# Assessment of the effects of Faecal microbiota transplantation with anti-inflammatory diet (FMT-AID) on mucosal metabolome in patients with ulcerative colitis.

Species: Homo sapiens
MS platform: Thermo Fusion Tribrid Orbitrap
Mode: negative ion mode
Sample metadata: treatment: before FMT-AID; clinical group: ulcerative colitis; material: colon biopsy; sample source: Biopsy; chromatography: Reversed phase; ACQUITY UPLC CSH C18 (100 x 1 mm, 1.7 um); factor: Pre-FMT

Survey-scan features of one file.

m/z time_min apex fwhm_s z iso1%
115.004 8.32 1.4e4 141 - -
290.089 8.32 1.3e4 50 - -
174.041 8.32 1.2e4 54 - -
245.140 8.35 3.2e4 16 - -
317.115 8.35 3.0e4 16 - -
403.234 8.35 2.9e4 12 - -
715.336 8.35 2.6e4 7 - -
528.712 8.35 2.1e4 45 - -
281.036 8.35 1.3e4 45 - -
332.922 8.35 1.3e4 101 - -
238.072 8.38 3.3e4 10 - -
136.863 8.38 2.9e4 43 - -
241.012 8.38 1.6e4 272 - -
126.020 8.38 1.3e4 42 - -
217.866 8.38 1.2e4 42 - -
170.046 8.38 1.1e4 45 - -
189.113 8.41 1.4e5 12 - -
231.124 8.41 5.7e4 12 - -
212.058 8.41 2.0e4 24 - -
191.995 8.41 1.5e4 38 - -
222.950 8.41 1.4e4 50 - -
124.007 8.44 2.0e5 49 - -
193.051 8.44 1.7e5 10 1 12
432.182 8.44 4.8e4 10 - -
215.033 8.44 4.7e4 43 - -
261.038 8.44 2.2e4 7 - -
258.960 8.44 2.1e4 110 - -
226.065 8.44 1.9e4 68 - -
118.051 8.44 1.6e4 59 - -
201.889 8.44 1.6e4 73 - -
146.046 8.47 9.3e4 70 - -
179.056 8.47 6.4e4 63 - -
400.192 8.47 3.8e4 9 - -
296.033 8.47 1.7e4 24 - -
167.108 8.47 1.3e4 17 - -
211.055 8.50 2.2e5 26 - -
125.097 8.50 6.0e4 7 - -
431.229 8.50 5.7e4 14 1 28
184.044 8.50 3.0e4 28 - -
183.005 8.50 2.8e4 23 - -
279.043 8.50 1.7e4 21 - -
143.865 8.50 1.5e4 47 - -
256.060 8.50 1.4e4 37 - -
122.976 8.50 1.3e4 70 - -
177.040 8.50 1.3e4 68 - -
243.124 8.53 8.0e4 9 - -
337.123 8.53 3.7e4 10 - -
515.219 8.53 2.3e4 7 - -
158.847 8.53 2.0e4 56 - -
205.840 8.53 1.5e4 54 - -
199.007 8.53 1.4e4 82 - -
290.854 8.53 1.3e4 64 - -
448.220 8.53 1.2e4 9 - -
167.035 8.53 1.1e4 52 - -
359.125 8.56 2.6e5 9 1 19
171.103 8.56 2.0e5 9 - -
126.881 8.56 1.6e5 49 - -
241.073 8.56 1.1e5 7 - -
128.878 8.56 1.0e5 45 - -
164.836 8.56 9.0e4 54 - -
243.062 8.56 8.7e4 57 - -
151.026 8.56 4.4e4 59 - -
213.074 8.56 4.3e4 7 - -
173.894 8.56 3.8e4 47 - -
255.114 8.56 2.4e4 9 - -
174.865 8.56 2.3e4 52 - -
159.879 8.56 2.0e4 54 - -
203.129 8.56 1.8e4 14 - -
269.938 8.56 1.8e4 45 - -
207.968 8.56 1.7e4 96 - -
172.958 8.56 1.7e4 248 - -
178.920 8.56 1.6e4 47 - -
157.863 8.56 1.4e4 45 - -
115.923 8.56 1.4e4 10 - -
130.875 8.56 1.3e4 49 - -
124.891 8.56 1.2e4 23 - -
331.130 8.56 1.1e4 7 - -
267.848 8.56 1.1e4 35 - -
135.031 8.58 1.5e5 82 - -
128.959 8.58 8.9e4 71 - -
267.074 8.58 6.9e4 56 - -
211.098 8.58 4.5e4 9 - -
136.863 8.58 3.4e4 30 - -
228.064 8.58 3.0e4 71 - -
316.875 8.58 2.9e4 61 - -
410.865 8.58 2.6e4 57 - -
375.167 8.58 2.1e4 9 - -
384.863 8.58 1.6e4 87 - -
297.083 8.58 1.5e4 33 - -
217.030 8.58 1.4e4 49 - -
203.886 8.58 1.2e4 45 - -
166.833 8.58 1.1e4 14 - -
677.342 8.61 2.5e5 5 2 71
182.046 8.61 3.8e4 12 - -
248.887 8.61 2.7e4 63 - -
169.014 8.61 2.7e4 179 - -
147.030 8.61 2.1e4 96 - -
295.119 8.61 1.7e4 16 - -
178.014 8.61 1.1e4 21 - -
267.124 8.61 1.1e4 17 - -
